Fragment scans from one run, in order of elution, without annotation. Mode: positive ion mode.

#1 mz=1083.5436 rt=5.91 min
1083.546 100
719.347 20
365.212 18
583.318 16
344.177 15
676.380 15
839.444 13
337.222 12
360.185 11
229.161 10
609.334 10
312.151 9
252.136 9
245.130 9
1055.096 9
821.404 8
213.122 8
211.144 8
578.296 8
584.336 8
408.167 7
579.301 7
732.218 7
229.234 7
366.224 7
395.271 7
505.258 7
218.094 7
577.284 7
1054.040 7
358.991 6
1077.997 6
611.386 6
86.081 6
822.334 6
338.232 6

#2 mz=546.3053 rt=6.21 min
119.083 100
135.081 53
107.088 19
132.102 13
529.993 11
415.202 11
103.053 10
104.057 8
136.080 7
285.045 7
305.181 7
129.056 7
432.247 6
305.141 6
243.206 6
272.103 6
157.040 6
281.144 6
417.204 6
120.084 6
437.208 6
267.105 5

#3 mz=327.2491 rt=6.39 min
327.249 100
310.308 39
186.219 11
311.309 7
286.121 7
283.309 7
145.082 7
91.053 6
189.063 6
109.106 6
115.089 5
250.715 5

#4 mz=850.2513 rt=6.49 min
355.070 100
299.062 30
371.102 28
223.061 27
359.025 26
429.091 25
356.073 24
281.050 17
357.061 15
341.021 14
285.007 13
372.098 10
361.022 10
225.039 10
551.503 9
287.001 8
360.030 8
297.082 8
167.054 8
445.118 8
430.077 7
266.998 6
415.035 6
286.010 6
282.062 6
373.074 5
224.060 5
300.063 4
301.065 4
431.095 4
503.113 3
149.044 3
95.076 3
284.924 3
447.114 3
305.248 3

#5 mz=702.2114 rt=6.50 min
355.069 100
223.062 44
356.071 41
359.029 40
299.062 39
429.088 28
371.101 26
285.009 25
281.050 21
341.020 19
225.042 19
357.068 19
360.028 18
266.999 12
300.061 10
167.057 9
224.062 8
342.021 8
430.089 8
286.008 7
372.100 7
297.083 6
373.092 6
282.051 6
361.029 6
445.124 5
207.032 5
301.059 5
149.044 5
358.069 4
226.042 4
268.979 4
343.016 4
227.037 4
431.093 4
374.093 3

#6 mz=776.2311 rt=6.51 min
355.069 100
299.060 47
356.070 35
359.028 31
223.062 28
371.097 25
285.010 25
341.014 22
429.088 19
357.067 17
225.044 15
445.119 12
281.052 12
372.105 12
430.090 10
360.031 10
297.081 9
300.064 9
301.063 9
149.044 7
266.998 7
431.083 7
282.054 6
416.039 6
287.008 6
446.113 6
358.066 5
342.017 5
415.030 5
298.086 5
286.004 5
503.105 5
361.029 4
373.103 4
343.013 4
147.061 4

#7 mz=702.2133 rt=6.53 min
355.069 100
223.062 49
299.059 43
359.026 36
285.008 28
356.071 27
341.017 22
371.098 22
281.049 22
357.065 20
429.089 19
225.042 17
300.060 13
267.001 13
297.079 11
430.086 10
360.031 9
167.055 9
342.019 8
361.027 8
372.101 8
224.062 8
286.008 7
445.120 6
226.042 6
298.078 6
207.029 6
431.082 5
373.085 5
446.116 5
149.043 4
301.054 4
282.050 4
287.008 4
343.010 4
268.001 4

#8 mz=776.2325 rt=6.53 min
355.069 100
223.063 42
371.101 40
359.028 39
299.060 36
356.068 32
429.089 28
285.008 21
341.016 18
281.051 18
357.067 14
430.088 13
372.101 10
297.080 10
266.997 9
149.045 9
445.121 9
224.064 9
301.060 8
225.041 8
300.062 8
167.055 8
373.094 7
446.128 6
360.028 6
286.011 6
207.030 5
343.013 5
342.017 4
361.024 4
282.052 4
298.086 4
415.033 3
239.095 3
168.056 3
226.040 3

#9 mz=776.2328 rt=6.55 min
355.069 100
299.061 51
359.027 36
356.070 35
223.062 31
371.099 25
357.065 19
285.007 19
341.016 18
429.090 18
281.049 18
225.042 14
300.061 14
430.087 13
372.101 11
266.996 11
286.011 8
297.084 8
361.025 7
224.062 7
431.089 7
360.027 6
167.055 5
373.098 5
149.044 5
301.061 5
282.050 5
445.126 5
303.019 5
287.007 5
415.038 5
342.018 4
226.041 4
283.045 3
446.116 3
343.017 3

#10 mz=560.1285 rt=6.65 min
560.130 100
227.043 70
226.051 69
359.063 59
301.061 53
209.027 49
225.071 40
224.067 36
126.052 36
310.304 32
287.004 32
464.391 31
300.056 28
358.062 27
268.998 26
118.080 24
207.032 24
362.030 24
371.164 24
173.080 24
299.068 24

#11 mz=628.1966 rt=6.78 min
355.066 100
299.063 41
223.062 35
285.010 33
356.071 24
429.103 23
281.053 22
357.068 19
341.029 18
225.041 16
359.031 16
266.998 13
300.057 12
625.039 9
373.091 9
372.098 9
227.038 9
297.078 8
167.051 8
226.042 7
154.071 7
361.030 7
207.037 7
268.982 7
356.131 7
299.252 6
360.054 6
409.194 6
265.185 6
299.017 6
211.093 6
169.026 6
248.009 6
303.023 6
503.385 6
282.087 6

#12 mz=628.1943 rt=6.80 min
355.069 100
223.062 50
299.062 45
285.009 34
356.069 32
225.043 29
281.050 23
359.027 19
357.066 17
371.098 17
266.998 15
341.017 12
300.063 12
224.063 9
429.089 9
297.081 6
207.032 6
372.100 6
301.061 6
286.008 5
430.087 5
167.058 5
287.009 5
373.082 5
360.032 4
226.044 4
303.020 4
268.980 4
431.085 4
149.044 3
282.049 3
358.072 3
267.999 3
445.111 3
342.015 3
361.030 2

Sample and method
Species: Staphylococcus aureus
Instrument: impact
Method: positive polarity, MS2
Strain: D712
Time: 3.00 h
Medium: RPMI + 10% LB
Title: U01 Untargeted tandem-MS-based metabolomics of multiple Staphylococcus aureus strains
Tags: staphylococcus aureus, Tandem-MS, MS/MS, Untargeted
